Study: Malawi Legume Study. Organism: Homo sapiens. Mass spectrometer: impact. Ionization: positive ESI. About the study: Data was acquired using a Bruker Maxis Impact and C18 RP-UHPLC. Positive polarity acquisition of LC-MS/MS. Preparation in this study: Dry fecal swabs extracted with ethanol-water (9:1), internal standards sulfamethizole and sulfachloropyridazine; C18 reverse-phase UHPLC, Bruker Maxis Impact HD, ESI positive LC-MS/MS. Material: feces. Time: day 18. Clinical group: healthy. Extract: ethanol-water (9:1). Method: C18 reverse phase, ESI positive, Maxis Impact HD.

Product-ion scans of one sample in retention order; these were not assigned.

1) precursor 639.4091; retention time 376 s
127.0427: 2%; 133.9757: 2%; 264.2676: 2%; 347.1715: 2%
368.8942: 2%; 379.2265: 2%; 421.2084: 2%; 434.0047: 3%
566.5168: 2%; 585.5717: 2%; 589.7993: 2%; 598.8926: 2%
637.2643: 2%; 639.4084: 100%

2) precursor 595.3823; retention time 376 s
91.0541: 3%; 99.0533: 3%; 155.0158: 2%; 179.0302: 2%
212.9086: 2%; 287.1447: 2%; 339.2178: 2%; 347.1765: 2%
415.2194: 2%; 509.2727: 11%; 537.1845: 3%; 575.0330: 2%
593.1165: 2%; 595.3811: 100%

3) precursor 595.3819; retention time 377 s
135.0088: 2%; 162.9525: 3%; 199.0956: 2%; 331.1624: 2%
339.2311: 2%; 339.2846: 2%; 357.0421: 2%; 415.2217: 2%
455.2390: 2%; 469.2428: 3%; 493.1343: 2%; 554.1525: 2%
586.3010: 2%; 595.3810: 100%

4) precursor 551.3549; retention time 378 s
98.9881: 2%; 118.0041: 2%; 173.0795: 2%; 184.0733: 2%
186.0891: 5%; 287.1405: 3%; 321.3423: 2%; 365.9662: 2%
395.2888: 2%; 425.2160: 2%; 465.2379: 2%; 477.4187: 2%
482.1810: 2%; 551.3572: 100%

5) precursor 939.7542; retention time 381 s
321.2114: 9%; 339.2223: 41%; 340.2266: 5%; 345.2399: 4%
357.2322: 38%; 358.2345: 9%; 375.2435: 19%; 376.2459: 4%
639.4885: 100%; 640.4910: 42%; 641.4918: 8%

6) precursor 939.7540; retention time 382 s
321.2094: 12%; 322.2100: 7%; 339.2250: 23%; 340.2292: 5%
357.2320: 29%; 358.2392: 8%; 375.2419: 18%; 545.3419: 4%
639.4221: 6%; 639.4876: 100%; 640.4903: 29%; 641.4995: 10%
642.4985: 4%

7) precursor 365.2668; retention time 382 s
139.0807: 6%; 153.0555: 5%; 184.0687: 7%; 188.9233: 6%
209.0057: 9%; 241.1980: 5%; 257.3079: 7%; 280.0294: 6%
294.9809: 5%; 349.0277: 8%; 361.8990: 5%; 362.9616: 9%
363.1064: 5%; 365.2678: 100%

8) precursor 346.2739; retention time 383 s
95.0230: 6%; 116.0058: 5%; 122.0635: 6%; 165.0714: 5%
176.9963: 4%; 184.1410: 8%; 186.1175: 5%; 217.0803: 5%
223.0191: 5%; 239.2017: 4%; 243.2127: 7%; 255.1111: 6%
326.6534: 12%; 346.2697: 100%

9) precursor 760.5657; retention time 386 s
184.0769: 100%; 185.0770: 5%; 758.5655: 6%

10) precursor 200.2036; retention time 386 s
84.0891: 9%; 93.0732: 7%; 95.0888: 5%; 109.1024: 7%
128.9800: 5%; 139.1114: 10%; 177.9558: 8%; 177.9808: 10%
181.9973: 6%; 182.1864: 7%; 189.1106: 8%; 200.2038: 100%

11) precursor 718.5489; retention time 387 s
184.0750: 100%; 185.0796: 15%; 201.0148: 11%; 281.0424: 10%
306.2792: 10%; 323.2685: 12%; 480.3423: 12%; 522.9123: 10%
577.5190: 85%; 578.5268: 38%; 589.0104: 10%; 612.0696: 16%
626.7107: 9%; 649.1384: 9%

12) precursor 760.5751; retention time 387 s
125.0039: 5%; 184.0764: 100%; 760.5829: 24%
